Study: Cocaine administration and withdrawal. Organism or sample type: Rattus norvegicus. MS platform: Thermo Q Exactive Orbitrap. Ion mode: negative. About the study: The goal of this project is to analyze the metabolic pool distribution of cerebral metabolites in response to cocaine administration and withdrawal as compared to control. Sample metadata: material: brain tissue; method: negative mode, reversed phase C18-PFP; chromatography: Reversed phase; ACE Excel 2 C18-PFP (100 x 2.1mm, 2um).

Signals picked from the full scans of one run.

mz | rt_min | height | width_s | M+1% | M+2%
705.3 | 5.37 | 8.2e3 | 3 | - | -
311.3 | 5.38 | 3.8e4 | 2 | - | -
940.2 | 5.38 | 3.5e4 | 3 | - | -
943.0 | 5.38 | 3.4e4 | 2 | - | -
580.0 | 5.38 | 2.7e4 | 2 | - | -
760.4 | 5.38 | 2.6e4 | 3 | - | -
665.9 | 5.38 | 2.6e4 | 2 | - | -
953.5 | 5.38 | 2.4e4 | 2 | 59 | -
625.1 | 5.38 | 2.2e4 | 2 | - | -
308.3 | 5.38 | 2.1e4 | 4 | - | -
692.7 | 5.38 | 2.0e4 | 3 | - | -
437.5 | 5.38 | 1.6e4 | 3 | - | -
410.3 | 5.38 | 1.5e4 | 2 | - | -
173.1 | 5.38 | 1.5e4 | 2 | - | -
387.3 | 5.38 | 1.4e4 | 2 | - | -
203.3 | 5.38 | 1.4e4 | 2 | - | -
442.7 | 5.38 | 1.4e4 | 3 | - | -
230.2 | 5.38 | 1.4e4 | 3 | - | -
364.4 | 5.38 | 1.3e4 | 1 | - | -
932.3 | 5.38 | 1.3e4 | 4 | - | -
526.6 | 5.38 | 1.2e4 | 2 | - | -
743.0 | 5.38 | 1.2e4 | 3 | - | -
389.2 | 5.38 | 9.5e3 | 2 | - | -
683.1 | 5.39 | 3.9e4 | 2 | - | -
926.6 | 5.39 | 3.6e4 | 4 | - | -
392.7 | 5.39 | 3.3e4 | 3 | - | -
748.8 | 5.39 | 2.7e4 | 2 | 52 | -
626.4 | 5.39 | 2.5e4 | 2 | - | -
818.6 | 5.39 | 2.3e4 | 6 | - | -
930.7 | 5.39 | 2.2e4 | 3 | - | -
844.3 | 5.39 | 2.2e4 | 3 | - | -
380.2 | 5.39 | 1.9e4 | 2 | - | -
371.4 | 5.39 | 1.9e4 | 3 | - | -
958.4 | 5.39 | 1.9e4 | 3 | - | -
936.1 | 5.39 | 1.4e4 | 5 | - | -
152.2 | 5.39 | 8.3e3 | 2 | - | -
857.6 | 5.39 | 3.9e4 | 7 | - | -
725.2 | 5.39 | 3.7e4 | 2 | - | -
872.4 | 5.39 | 3.5e4 | 3 | - | -
459.4 | 5.39 | 3.3e4 | 2 | - | -
609.8 | 5.39 | 3.1e4 | 5 | - | -
376.5 | 5.39 | 3.0e4 | 2 | - | -
926.2 | 5.39 | 3.0e4 | 3 | - | -
621.7 | 5.39 | 2.7e4 | 4 | 52 | -
717.7 | 5.39 | 2.4e4 | 3 | - | -
825.6 | 5.39 | 1.9e4 | 3 | - | -
810.3 | 5.40 | 3.7e4 | 2 | - | -
901.1 | 5.40 | 3.6e4 | 2 | - | -
473.5 | 5.40 | 3.1e4 | 2 | - | -
692.3 | 5.40 | 2.8e4 | 1 | 52 | -
972.7 | 5.40 | 2.5e4 | 1 | - | -
614.4 | 5.40 | 1.9e4 | 3 | - | -
525.6 | 5.40 | 1.6e4 | 1 | - | -
429.3 | 5.40 | 8.5e3 | 2 | - | -
593.4 | 5.41 | 2.9e4 | 2 | - | -
229.3 | 5.41 | 2.6e4 | 1 | - | -
382.4 | 5.41 | 2.3e4 | 3 | - | -
129.0 | 5.41 | 2.3e4 | 2 | - | -
373.4 | 5.41 | 2.2e4 | 3 | - | -
397.0 | 5.41 | 1.8e4 | 3 | - | -
731.5 | 5.41 | 1.7e4 | 1 | - | -
143.2 | 5.41 | 1.6e4 | 3 | - | -
674.0 | 5.41 | 1.2e4 | 4 | - | -
809.3 | 5.41 | 4.0e4 | 5 | - | -
571.5 | 5.41 | 3.8e4 | 4 | - | -
94.9 | 5.41 | 1.7e4 | 1 | - | -
439.3 | 5.41 | 1.7e4 | 7 | - | -
714.8 | 5.41 | 8.3e3 | 1 | - | -
375.1 | 5.42 | 4.1e4 | 2 | - | -
634.3 | 5.42 | 2.8e4 | 3 | - | -
895.8 | 5.42 | 2.1e4 | 3 | - | -
165.2 | 5.42 | 1.0e4 | 3 | - | -
719.7 | 5.42 | 9.6e3 | 2 | - | -
404.4 | 5.42 | 3.3e4 | 3 | - | -
688.6 | 5.42 | 3.1e4 | 3 | - | -
969.4 | 5.42 | 2.7e4 | 2 | - | -
667.1 | 5.42 | 2.0e4 | 2 | - | -
271.3 | 5.42 | 1.7e4 | 2 | - | -
962.1 | 5.42 | 1.1e4 | 2 | - | -
451.2 | 5.42 | 9.2e3 | 3 | - | -
353.1 | 5.43 | 3.8e4 | 2 | - | -
919.1 | 5.43 | 2.4e4 | 5 | - | -
171.0 | 5.43 | 2.1e4 | 2 | - | -
826.7 | 5.43 | 1.6e4 | 8 | - | -
682.4 | 5.43 | 1.5e4 | 3 | - | -
540.6 | 5.43 | 1.1e4 | 3 | - | -
169.1 | 5.43 | 1.1e4 | 3 | - | -
804.6 | 5.44 | 3.5e4 | 2 | - | -
414.1 | 5.44 | 3.2e4 | 2 | - | -
318.5 | 5.44 | 3.0e4 | 2 | - | -
184.0 | 5.44 | 2.6e4 | 2 | - | -
369.0 | 5.44 | 2.5e4 | 5 | - | -
360.5 | 5.44 | 2.2e4 | 2 | - | -
549.8 | 5.44 | 2.0e4 | 2 | - | -
309.4 | 5.44 | 2.0e4 | 2 | - | -
824.6 | 5.44 | 3.1e4 | 4 | - | -
353.6 | 5.44 | 2.8e4 | 4 | - | -
915.0 | 5.44 | 2.5e4 | 3 | - | -
773.9 | 5.44 | 1.9e4 | 2 | - | -
750.9 | 5.44 | 1.8e4 | 3 | - | -
113.0 | 5.44 | 1.7e4 | 3 | - | -
391.4 | 5.45 | 1.8e4 | 3 | - | -
87.1 | 5.45 | 1.6e4 | 5 | - | -
393.6 | 5.46 | 3.5e4 | 2 | - | -
574.7 | 5.46 | 2.8e4 | 2 | - | -
145.0 | 5.46 | 4.1e4 | 3 | - | -
672.5 | 5.46 | 4.0e4 | 3 | - | -
603.3 | 5.46 | 2.9e4 | 4 | - | -
816.1 | 5.46 | 2.5e4 | 2 | - | -
674.7 | 5.46 | 1.7e4 | 2 | - | -
277.3 | 5.47 | 3.5e4 | 4 | - | -
415.2 | 5.47 | 3.3e4 | 3 | - | -
313.3 | 5.47 | 3.3e4 | 3 | - | -
900.4 | 5.47 | 3.1e4 | 4 | - | -
926.4 | 5.47 | 2.9e4 | 3 | - | -
783.6 | 5.47 | 2.8e4 | 6 | - | -
687.6 | 5.47 | 2.3e4 | 10 | - | -
342.3 | 5.47 | 1.8e4 | 3 | - | -
508.4 | 5.47 | 1.7e4 | 4 | - | -
398.2 | 5.47 | 1.0e4 | 3 | - | -
602.8 | 5.48 | 3.5e4 | 3 | - | -
864.4 | 5.48 | 3.2e4 | 3 | - | -
377.2 | 5.48 | 2.5e4 | 2 | - | -
800.6 | 5.48 | 2.1e4 | 3 | - | -
717.4 | 5.48 | 3.0e4 | 3 | - | -
667.4 | 5.48 | 2.8e4 | 2 | - | -
899.4 | 5.48 | 1.9e4 | 2 | - | -
229.3 | 5.48 | 1.9e4 | 4 | - | -
340.4 | 5.48 | 1.6e4 | 2 | - | -
828.3 | 5.48 | 1.2e4 | 4 | - | -
161.1 | 5.48 | 7.5e3 | 2 | - | -
601.4 | 5.49 | 2.4e4 | 2 | - | -
892.1 | 5.49 | 2.4e4 | 2 | - | -
392.2 | 5.49 | 1.9e4 | 2 | - | -
199.2 | 5.49 | 1.6e4 | 5 | - | -
883.4 | 5.49 | 1.5e4 | 4 | - | -
851.3 | 5.49 | 1.4e4 | 2 | - | -
869.7 | 5.49 | 1.3e4 | 3 | - | -
95.0 | 5.49 | 1.1e4 | 2 | - | -
896.1 | 5.50 | 3.2e4 | 5 | 64 | -
895.0 | 5.50 | 2.9e4 | 8 | - | -
299.3 | 5.50 | 2.6e4 | 1 | - | -
623.6 | 5.50 | 1.7e4 | 4 | - | -
827.6 | 5.50 | 1.6e4 | 2 | - | -
933.6 | 5.50 | 1.2e4 | 2 | - | -
671.9 | 5.50 | 9.6e3 | 2 | - | -
854.3 | 5.50 | 9.4e3 | 6 | - | -
920.2 | 5.50 | 7.6e3 | 3 | - | -
448.3 | 5.50 | 7.2e3 | 10 | - | -
716.4 | 5.50 | 6.8e3 | 3 | - | -
565.4 | 5.50 | 6.4e3 | 2 | - | -
221.2 | 5.50 | 1.8e4 | 3 | - | -
923.6 | 5.50 | 1.2e4 | 3 | - | -
408.0 | 5.50 | 8.4e3 | 2 | - | -
842.3 | 5.50 | 6.8e3 | 3 | - | -
916.1 | 5.51 | 3.8e4 | 5 | - | -
871.6 | 5.51 | 2.5e4 | 6 | - | -
969.2 | 5.51 | 1.3e4 | 4 | - | -
384.4 | 5.51 | 1.1e4 | 1 | - | -
804.8 | 5.51 | 9.6e3 | 4 | - | -
159.0 | 5.51 | 9.4e3 | 5 | - | -
992.1 | 5.51 | 9.3e3 | 4 | - | -
457.2 | 5.51 | 7.8e3 | 2 | - | -
853.4 | 5.51 | 7.6e3 | 3 | - | -
151.1 | 5.51 | 7.6e3 | 8 | - | -
539.0 | 5.52 | 2.9e4 | 1 | - | -
670.8 | 5.52 | 2.0e4 | 5 | - | -
894.4 | 5.52 | 2.0e4 | 3 | - | -
533.4 | 5.52 | 1.9e4 | 3 | 30 | -
911.2 | 5.52 | 1.7e4 | 4 | - | -
819.7 | 5.52 | 1.6e4 | 4 | - | -
367.4 | 5.52 | 1.3e4 | 3 | - | -
304.4 | 5.52 | 1.3e4 | 2 | - | -
113.0 | 5.52 | 1.2e4 | 29 | - | -
310.4 | 5.52 | 1.0e4 | 5 | - | -
923.2 | 5.52 | 7.7e3 | 2 | - | -
816.6 | 5.52 | 7.5e3 | 3 | - | -
643.3 | 5.52 | 7.4e3 | 4 | - | -
555.7 | 5.52 | 6.5e3 | 3 | - | -
863.3 | 5.52 | 2.5e4 | 5 | - | -
830.7 | 5.52 | 2.4e4 | 3 | - | -
870.6 | 5.52 | 2.3e4 | 2 | - | -
672.9 | 5.52 | 1.8e4 | 5 | - | -
372.4 | 5.52 | 1.8e4 | 3 | - | -
973.9 | 5.52 | 1.5e4 | 2 | - | -
623.1 | 5.52 | 1.4e4 | 6 | - | -
971.7 | 5.52 | 1.3e4 | 5 | - | -
952.4 | 5.52 | 1.3e4 | 3 | - | -
683.6 | 5.52 | 1.1e4 | 4 | - | -
373.4 | 5.52 | 9.9e3 | 4 | - | -
375.3 | 5.52 | 9.2e3 | 2 | - | -
349.4 | 5.52 | 9.2e3 | 5 | - | -
991.2 | 5.52 | 8.8e3 | 4 | - | -
237.3 | 5.52 | 7.9e3 | 2 | - | -
399.3 | 5.52 | 7.4e3 | 4 | - | -
467.5 | 5.52 | 7.1e3 | 3 | - | -
167.1 | 5.52 | 6.0e3 | 2 | - | -
619.5 | 5.52 | 5.9e3 | 4 | - | -
777.0 | 5.52 | 5.8e3 | 4 | - | -
431.3 | 5.52 | 5.3e3 | 5 | - | -
688.8 | 5.53 | 2.1e4 | 6 | - | -
630.6 | 5.53 | 1.8e4 | 6 | - | -
960.1 | 5.53 | 1.6e4 | 3 | - | -
978.7 | 5.53 | 1.5e4 | 5 | - | -
954.8 | 5.53 | 1.4e4 | 4 | - | -
944.1 | 5.53 | 1.0e4 | 3 | - | -
792.6 | 5.53 | 9.6e3 | 4 | - | -
817.6 | 5.53 | 6.5e3 | 4 | - | -
197.1 | 5.53 | 6.1e3 | 3 | - | -
821.9 | 5.54 | 2.8e4 | 5 | - | -
651.3 | 5.54 | 2.7e4 | 2 | - | -
664.7 | 5.54 | 2.2e4 | 9 | - | -
855.3 | 5.54 | 2.0e4 | 6 | - | -
931.9 | 5.54 | 1.9e4 | 3 | - | -
789.6 | 5.54 | 1.7e4 | 8 | - | -
940.2 | 5.54 | 1.6e4 | 3 | - | -
945.0 | 5.54 | 1.6e4 | 12 | 80 | -
909.3 | 5.54 | 1.5e4 | 2 | - | -
728.6 | 5.54 | 1.4e4 | 5 | - | -
869.4 | 5.54 | 1.4e4 | 4 | - | -
785.5 | 5.54 | 1.2e4 | 3 | - | -
828.6 | 5.54 | 1.0e4 | 6 | - | -
993.2 | 5.54 | 8.6e3 | 3 | - | -
617.1 | 5.54 | 8.3e3 | 2 | - | -
313.3 | 5.54 | 7.3e3 | 3 | - | -
918.0 | 5.54 | 3.5e4 | 4 | - | -
382.2 | 5.54 | 2.2e4 | 2 | - | -
381.3 | 5.54 | 2.1e4 | 2 | - | -
956.8 | 5.54 | 1.9e4 | 5 | 87 | -
942.1 | 5.54 | 1.9e4 | 4 | - | -
893.2 | 5.54 | 1.2e4 | 3 | - | -
937.7 | 5.54 | 7.6e3 | 2 | - | -
479.5 | 5.54 | 7.1e3 | 2 | - | -
675.3 | 5.54 | 6.2e3 | 3 | - | -
747.4 | 5.54 | 5.8e3 | 3 | - | -
628.7 | 5.54 | 5.7e3 | 2 | - | -
604.5 | 5.54 | 5.5e3 | 2 | - | -
846.0 | 5.55 | 2.5e4 | 5 | - | -
673.7 | 5.55 | 1.8e4 | 4 | - | -
943.4 | 5.55 | 1.1e4 | 5 | - | -
591.9 | 5.55 | 1.1e4 | 2 | - | -
678.6 | 5.55 | 8.6e3 | 4 | - | -
595.4 | 5.55 | 8.5e3 | 4 | - | -
771.4 | 5.55 | 6.6e3 | 5 | - | -
536.6 | 5.55 | 6.1e3 | 3 | - | -
850.5 | 5.56 | 2.2e4 | 4 | - | -
460.5 | 5.56 | 2.0e4 | 2 | 47 | -
596.2 | 5.56 | 9.8e3 | 3 | - | -
605.8 | 5.56 | 8.3e3 | 4 | - | -
961.2 | 5.56 | 8.0e3 | 6 | - | -
583.8 | 5.56 | 7.8e3 | 3 | - | -
624.0 | 5.56 | 7.6e3 | 3 | - | -
254.5 | 5.56 | 1.3e4 | 3 | - | -
843.5 | 5.56 | 1.0e4 | 2 | - | -
562.6 | 5.56 | 7.9e3 | 4 | - | -
706.7 | 5.56 | 7.6e3 | 4 | - | -
717.4 | 5.57 | 4.0e4 | 2 | - | -
329.3 | 5.57 | 3.9e4 | 1 | - | -
394.4 | 5.57 | 3.9e4 | 2 | 28 | -
614.4 | 5.57 | 2.5e4 | 2 | - | -
665.8 | 5.57 | 2.5e4 | 2 | - | -
663.8 | 5.57 | 2.4e4 | 2 | - | -
671.4 | 5.57 | 2.0e4 | 5 | - | -
689.7 | 5.57 | 1.7e4 | 6 | - | -
968.7 | 5.57 | 1.3e4 | 2 | - | -
599.4 | 5.57 | 1.2e4 | 3 | - | -
793.6 | 5.57 | 1.2e4 | 3 | - | -
731.2 | 5.57 | 1.1e4 | 3 | - | -
327.4 | 5.57 | 8.5e3 | 4 | - | -
418.6 | 5.57 | 8.2e3 | 2 | - | -
998.4 | 5.57 | 8.2e3 | 3 | - | -
772.0 | 5.57 | 7.4e3 | 5 | - | -
201.1 | 5.57 | 6.2e3 | 2 | - | -
650.5 | 5.58 | 3.4e4 | 2 | - | -
362.4 | 5.58 | 3.1e4 | 3 | - | -
378.1 | 5.58 | 1.6e4 | 2 | - | -
652.7 | 5.58 | 1.3e4 | 3 | - | -
907.0 | 5.58 | 1.2e4 | 1 | - | -
326.3 | 5.58 | 1.1e4 | 4 | - | -
360.4 | 5.58 | 1.1e4 | 4 | - | -
211.2 | 5.58 | 6.3e3 | 7 | - | -
972.6 | 5.58 | 3.5e4 | 2 | - | -
966.7 | 5.58 | 2.5e4 | 2 | - | -
665.5 | 5.58 | 2.4e4 | 2 | - | -
354.6 | 5.58 | 2.1e4 | 3 | - | -
519.6 | 5.58 | 2.0e4 | 4 | - | -
402.1 | 5.58 | 1.9e4 | 2 | - | -
171.2 | 5.58 | 1.6e4 | 7 | - | -
742.4 | 5.58 | 1.6e4 | 3 | 43 | -
613.4 | 5.58 | 1.5e4 | 5 | - | -
679.0 | 5.58 | 1.5e4 | 3 | - | -
87.0 | 5.58 | 1.5e4 | 10 | - | -
709.2 | 5.58 | 1.4e4 | 3 | - | -
431.0 | 5.58 | 1.3e4 | 2 | - | -
424.2 | 5.58 | 1.1e4 | 4 | - | -
698.8 | 5.58 | 1.0e4 | 3 | - | -
682.5 | 5.58 | 9.6e3 | 5 | - | -
541.7 | 5.58 | 8.5e3 | 2 | - | -
434.3 | 5.58 | 7.1e3 | 5 | - | -
634.6 | 5.59 | 3.3e4 | 4 | - | -
892.4 | 5.59 | 2.6e4 | 2 | - | -
719.6 | 5.59 | 2.1e4 | 3 | - | -
940.7 | 5.59 | 2.0e4 | 4 | - | -
674.7 | 5.59 | 1.9e4 | 3 | - | -
791.7 | 5.59 | 1.4e4 | 5 | - | -
684.6 | 5.59 | 1.2e4 | 5 | - | -
865.4 | 5.59 | 1.2e4 | 1 | - | -
453.4 | 5.59 | 1.0e4 | 2 | - | -
337.2 | 5.59 | 8.1e3 | 4 | - | -
454.4 | 5.59 | 7.1e3 | 5 | - | -
724.2 | 5.59 | 7.1e3 | 4 | - | -
705.2 | 5.59 | 6.9e3 | 3 | - | -
387.4 | 5.59 | 5.5e3 | 4 | - | -
629.2 | 5.60 | 3.9e4 | 3 | - | -
395.9 | 5.60 | 3.8e4 | 3 | 24 | -
334.4 | 5.60 | 3.6e4 | 3 | - | -
649.7 | 5.60 | 3.0e4 | 9 | - | -
381.2 | 5.60 | 2.5e4 | 3 | - | -
690.1 | 5.60 | 2.1e4 | 5 | - | -
829.7 | 5.60 | 2.1e4 | 3 | - | -
773.5 | 5.60 | 2.0e4 | 3 | - | -
423.4 | 5.60 | 2.0e4 | 4 | - | -
693.4 | 5.60 | 2.0e4 | 4 | - | -
879.4 | 5.60 | 2.0e4 | 3 | - | -
250.4 | 5.60 | 1.7e4 | 4 | - | -
213.2 | 5.60 | 1.7e4 | 5 | - | -
790.7 | 5.60 | 1.6e4 | 5 | - | -
707.0 | 5.60 | 1.3e4 | 3 | - | -
607.6 | 5.60 | 1.2e4 | 2 | - | -
429.2 | 5.60 | 1.2e4 | 4 | - | -
985.4 | 5.60 | 1.2e4 | 3 | - | -
507.4 | 5.60 | 1.1e4 | 6 | - | -
221.2 | 5.60 | 1.0e4 | 3 | - | -
715.4 | 5.60 | 8.5e3 | 5 | - | -
609.3 | 5.60 | 8.3e3 | 7 | - | -
348.4 | 5.60 | 7.3e3 | 4 | - | -
786.6 | 5.60 | 7.2e3 | 9 | - | -
447.4 | 5.60 | 3.7e4 | 2 | - | -
589.7 | 5.60 | 3.3e4 | 2 | - | -
807.7 | 5.60 | 3.2e4 | 4 | - | -
973.7 | 5.60 | 3.1e4 | 2 | 67 | -
404.4 | 5.60 | 2.9e4 | 2 | - | -
391.7 | 5.60 | 2.7e4 | 3 | - | -
307.4 | 5.60 | 2.7e4 | 3 | - | -
905.4 | 5.60 | 2.6e4 | 3 | 81 | -
231.3 | 5.60 | 2.4e4 | 3 | - | -
121.0 | 5.60 | 2.1e4 | 6 | - | -
956.1 | 5.60 | 2.0e4 | 13 | - | -
797.2 | 5.60 | 1.8e4 | 5 | - | -
969.1 | 5.60 | 1.8e4 | 5 | 51 | -
970.7 | 5.60 | 1.7e4 | 4 | - | -
806.6 | 5.60 | 1.7e4 | 3 | - | -
870.7 | 5.60 | 1.7e4 | 3 | - | -
748.4 | 5.60 | 1.5e4 | 4 | - | -
677.2 | 5.60 | 1.5e4 | 5 | - | -
631.6 | 5.60 | 1.5e4 | 5 | - | -
696.5 | 5.60 | 1.4e4 | 3 | - | -
324.4 | 5.60 | 1.4e4 | 3 | - | -
918.6 | 5.60 | 1.4e4 | 3 | - | -
371.2 | 5.60 | 1.2e4 | 5 | - | -
520.4 | 5.60 | 9.9e3 | 4 | - | -
87.9 | 5.60 | 9.7e3 | 3 | - | -
554.4 | 5.60 | 9.4e3 | 2 | - | -
105.0 | 5.60 | 8.1e3 | 3 | - | -
385.3 | 5.60 | 8.0e3 | 4 | - | -
687.4 | 5.61 | 3.6e4 | 1 | - | -
359.4 | 5.61 | 3.5e4 | 22 | - | -
898.1 | 5.61 | 3.3e4 | 8 | - | -
914.5 | 5.61 | 3.1e4 | 7 | - | -
688.3 | 5.61 | 3.0e4 | 2 | - | -
353.4 | 5.61 | 2.6e4 | 3 | - | -
452.3 | 5.61 | 2.2e4 | 2 | - | -
369.3 | 5.61 | 2.0e4 | 3 | - | -
628.7 | 5.61 | 2.0e4 | 3 | - | -
299.3 | 5.61 | 1.9e4 | 3 | - | -
382.2 | 5.61 | 1.8e4 | 3 | - | -
343.3 | 5.61 | 1.7e4 | 3 | - | -
85.1 | 5.61 | 1.7e4 | 3 | - | -
405.6 | 5.61 | 1.6e4 | 6 | - | -
907.8 | 5.61 | 1.5e4 | 3 | - | -
775.4 | 5.61 | 1.4e4 | 1 | - | -
921.6 | 5.61 | 1.3e4 | 4 | - | -
821.4 | 5.61 | 1.2e4 | 3 | - | -
706.2 | 5.61 | 1.1e4 | 12 | - | -
398.9 | 5.61 | 1.1e4 | 3 | - | -
977.4 | 5.61 | 1.0e4 | 4 | - | -
999.6 | 5.61 | 9.8e3 | 7 | - | -
716.4 | 5.61 | 9.7e3 | 6 | - | -
624.9 | 5.61 | 7.9e3 | 4 | - | -
592.1 | 5.62 | 3.4e4 | 2 | 34 | -
915.4 | 5.62 | 3.3e4 | 2 | 81 | -
899.2 | 5.62 | 3.2e4 | 11 | - | -
818.3 | 5.62 | 2.5e4 | 7 | - | -
934.2 | 5.62 | 2.5e4 | 5 | 29 | -
913.7 | 5.62 | 2.1e4 | 2 | - | -
323.3 | 5.62 | 1.7e4 | 3 | - | -
911.3 | 5.62 | 1.7e4 | 5 | 72 | -
263.3 | 5.62 | 1.6e4 | 2 | - | -
93.0 | 5.62 | 1.4e4 | 2 | - | -
464.3 | 5.62 | 1.4e4 | 4 | - | -
